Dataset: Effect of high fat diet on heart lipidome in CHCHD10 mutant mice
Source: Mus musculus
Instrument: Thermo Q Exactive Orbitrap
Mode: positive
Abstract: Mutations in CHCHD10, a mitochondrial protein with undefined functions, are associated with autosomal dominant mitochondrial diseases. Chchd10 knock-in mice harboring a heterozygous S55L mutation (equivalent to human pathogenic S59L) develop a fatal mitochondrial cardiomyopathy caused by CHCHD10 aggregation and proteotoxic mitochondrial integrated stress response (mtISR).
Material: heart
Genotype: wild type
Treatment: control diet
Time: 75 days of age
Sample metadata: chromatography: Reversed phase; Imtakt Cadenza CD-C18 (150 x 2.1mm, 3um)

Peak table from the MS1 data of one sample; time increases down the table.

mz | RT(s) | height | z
583.254 | 192 | 1.3e6 | 1
386.289 | 193 | 1.5e6 | 1
416.258 | 194 | 1.1e6 | 1
331.001 | 196 | 5.6e5 | -
409.255 | 196 | 2.5e5 | -
421.316 | 198 | 5.7e6 | 1
449.348 | 198 | 3.1e6 | 1
327.007 | 198 | 1.6e6 | 1
768.536 | 198 | 8.1e5 | 1
425.229 | 198 | 5.0e5 | -
414.214 | 198 | 4.5e5 | -
398.240 | 198 | 3.5e5 | -
435.332 | 198 | 2.8e5 | -
394.268 | 199 | 4.7e5 | 1
419.301 | 199 | 3.2e5 | -
491.394 | 199 | 2.8e5 | -
505.410 | 199 | 2.6e5 | -
285.289 | 202 | 2.7e5 | -
412.305 | 204 | 4.6e5 | -
344.279 | 207 | 4.3e5 | 1
583.254 | 211 | 3.6e6 | 1
605.236 | 212 | 2.7e5 | 1
343.295 | 213 | 4.4e5 | 1
288.253 | 221 | 1.3e6 | 1
388.305 | 221 | 7.6e5 | 1
409.174 | 224 | 3.1e5 | 1
488.313 | 224 | 2.6e5 | 1
387.193 | 226 | 2.4e6 | 1
432.250 | 226 | 1.2e6 | 1
425.148 | 226 | 8.4e5 | 1
370.295 | 234 | 7.5e5 | 1
429.266 | 237 | 5.2e5 | -
304.299 | 237 | 3.1e5 | 1
335.219 | 243 | 2.7e5 | 1
414.321 | 244 | 8.9e5 | 1
392.254 | 248 | 1.1e6 | 1
493.375 | 248 | 8.0e5 | 1
583.255 | 255 | 1.3e6 | 1
570.282 | 258 | 1.2e6 | 1
478.321 | 259 | 1.3e6 | 1
440.337 | 265 | 3.7e5 | 1
361.273 | 266 | 1.7e6 | 1
621.303 | 266 | 1.3e6 | 1
643.285 | 266 | 7.3e5 | 1
603.293 | 266 | 5.3e5 | 1
638.330 | 266 | 2.5e5 | 1
280.263 | 268 | 4.2e5 | 1
298.274 | 268 | 3.1e5 | 1
437.374 | 269 | 2.5e5 | 1
372.310 | 281 | 1.2e6 | 1
468.309 | 281 | 2.6e5 | 1
288.253 | 285 | 1.8e6 | 1
518.324 | 285 | 6.5e5 | 1
310.235 | 285 | 6.2e5 | 1
567.286 | 288 | 2.8e5 | -
472.341 | 297 | 4.1e5 | 1
337.273 | 297 | 2.9e5 | 1
494.323 | 300 | 2.1e6 | 1
468.308 | 300 | 1.9e6 | 1
416.336 | 300 | 1.5e6 | 1
590.320 | 301 | 5.6e6 | 1
606.294 | 301 | 2.2e6 | 1
624.466 | 301 | 3.9e5 | 1
652.292 | 301 | 2.8e5 | 1
658.308 | 301 | 2.5e5 | 1
398.326 | 302 | 1.2e6 | 1
800.571 | 303 | 3.6e5 | 1
756.545 | 308 | 5.8e5 | 1
468.389 | 309 | 2.8e5 | 1
332.330 | 311 | 9.1e5 | 1
712.519 | 312 | 1.0e6 | 1
340.320 | 312 | 2.8e5 | 1
590.321 | 313 | 2.7e6 | -
606.294 | 313 | 1.3e6 | 1
566.321 | 314 | 5.8e6 | 1
548.274 | 314 | 3.3e6 | 1
596.333 | 314 | 3.2e6 | 1
582.294 | 314 | 2.9e6 | 1
385.273 | 314 | 1.2e6 | 1
516.305 | 314 | 7.4e5 | 1
570.256 | 314 | 6.3e5 | 1
564.249 | 314 | 5.7e5 | 1
1051.576 | 314 | 4.5e5 | 1
353.268 | 314 | 3.7e5 | 1
532.279 | 314 | 2.9e5 | 1
1069.623 | 314 | 2.5e5 | 1
668.493 | 315 | 1.1e6 | 1
710.503 | 318 | 3.1e5 | 1
424.341 | 319 | 1.3e6 | 1
624.467 | 320 | 1.1e6 | 1
277.216 | 320 | 4.7e5 | 1
442.352 | 321 | 3.3e6 | 1
317.208 | 321 | 3.9e5 | 1
666.477 | 321 | 3.5e5 | 1
542.321 | 323 | 3.5e6 | 1
558.294 | 323 | 1.2e6 | 1
512.334 | 323 | 8.1e5 | 1
570.355 | 324 | 4.3e6 | 1
399.250 | 324 | 1.2e6 | 1
580.441 | 324 | 8.5e5 | 1
554.368 | 325 | 6.5e5 | 1
610.349 | 325 | 3.6e5 | 1
592.337 | 325 | 3.3e5 | 1
366.336 | 325 | 2.7e5 | 1
582.399 | 325 | 2.5e5 | 1
524.274 | 326 | 1.3e6 | 1
572.334 | 326 | 1.2e6 | 1
361.273 | 326 | 6.1e5 | 1
622.452 | 326 | 4.1e5 | 1
546.256 | 326 | 3.5e5 | 1
554.287 | 327 | 3.3e6 | 1
452.276 | 327 | 5.7e5 | 1
576.269 | 327 | 4.8e5 | 1
536.415 | 327 | 4.5e5 | 1
834.599 | 328 | 6.5e5 | -
326.377 | 328 | 4.1e5 | 1
293.210 | 328 | 2.8e5 | 1
807.571 | 330 | 5.4e5 | -
810.599 | 330 | 4.8e5 | 1
760.583 | 330 | 4.3e5 | 1
578.425 | 330 | 2.9e5 | 1
788.614 | 330 | 2.6e5 | -
300.289 | 331 | 3.4e6 | 1
281.295 | 331 | 4.2e5 | 1
655.315 | 331 | 2.7e5 | 1
282.279 | 332 | 5.6e6 | 1
782.568 | 332 | 4.4e5 | 1
610.309 | 332 | 2.5e5 | 1
558.295 | 333 | 2.1e6 | 1
478.292 | 333 | 1.3e6 | -
806.568 | 333 | 1.1e6 | -
303.231 | 333 | 9.4e5 | 1
808.579 | 333 | 3.4e5 | -
835.602 | 333 | 3.3e5 | -
500.273 | 333 | 2.9e5 | -
548.333 | 333 | 2.7e5 | 1
830.569 | 333 | 2.6e5 | 1
337.273 | 333 | 2.6e5 | 1
468.369 | 333 | 2.5e5 | -
528.308 | 334 | 4.8e5 | 1
627.298 | 334 | 3.0e5 | -
295.226 | 336 | 6.5e5 | 1
786.599 | 336 | 2.8e5 | -
586.349 | 336 | 2.7e5 | 1
530.287 | 337 | 9.3e5 | 1
317.208 | 337 | 3.8e5 | 1
482.324 | 338 | 1.7e6 | 1
398.326 | 338 | 6.5e5 | 1
569.302 | 338 | 5.0e5 | 1
284.331 | 339 | 2.5e6 | 1
546.355 | 340 | 4.8e6 | 1
581.308 | 342 | 3.3e5 | 1
478.292 | 343 | 1.5e6 | 1
592.337 | 343 | 7.2e5 | 1
500.274 | 343 | 2.9e5 | 1
562.349 | 343 | 2.7e5 | 1
339.289 | 344 | 8.6e5 | 1
533.285 | 344 | 3.6e5 | 1
511.303 | 344 | 2.5e5 | 1
645.333 | 345 | 1.7e6 | 1
667.315 | 345 | 4.4e5 | 1
596.370 | 345 | 4.1e5 | 1
800.572 | 345 | 2.9e5 | 1
424.342 | 348 | 1.2e6 | 1
508.340 | 348 | 6.3e5 | 1
485.287 | 348 | 5.7e5 | 1
467.277 | 348 | 5.3e5 | 1
313.273 | 348 | 5.0e5 | 1
756.546 | 348 | 4.6e5 | 1
507.269 | 348 | 4.6e5 | 1
515.383 | 348 | 4.3e5 | 1
449.266 | 348 | 2.6e5 | 1
284.294 | 349 | 4.3e5 | 1
302.305 | 350 | 1.5e6 | 1
712.520 | 351 | 7.6e5 | 1
550.290 | 353 | 5.6e5 | 1
528.308 | 354 | 2.5e6 | 1
668.494 | 355 | 1.0e6 | 1
342.336 | 355 | 6.1e5 | 1
518.321 | 356 | 3.7e6 | 1
270.315 | 356 | 1.1e6 | 1
534.295 | 356 | 1.1e6 | 1
319.224 | 357 | 6.2e5 | 1
342.300 | 357 | 2.6e5 | -
297.242 | 359 | 5.6e5 | 1
279.231 | 359 | 4.0e5 | 1
624.467 | 360 | 8.4e5 | 1
256.299 | 360 | 8.3e5 | 1
596.354 | 360 | 4.8e5 | 1
572.370 | 361 | 2.0e6 | 1
610.370 | 361 | 7.7e5 | 1
360.362 | 362 | 3.8e5 | 1
368.352 | 363 | 1.3e6 | 1
580.441 | 365 | 7.9e5 | 1
806.567 | 365 | 4.9e5 | -
688.519 | 365 | 3.5e5 | 1
444.367 | 366 | 2.5e6 | 1
567.354 | 366 | 4.8e5 | -
629.314 | 366 | 3.5e5 | -
612.324 | 366 | 3.4e5 | -
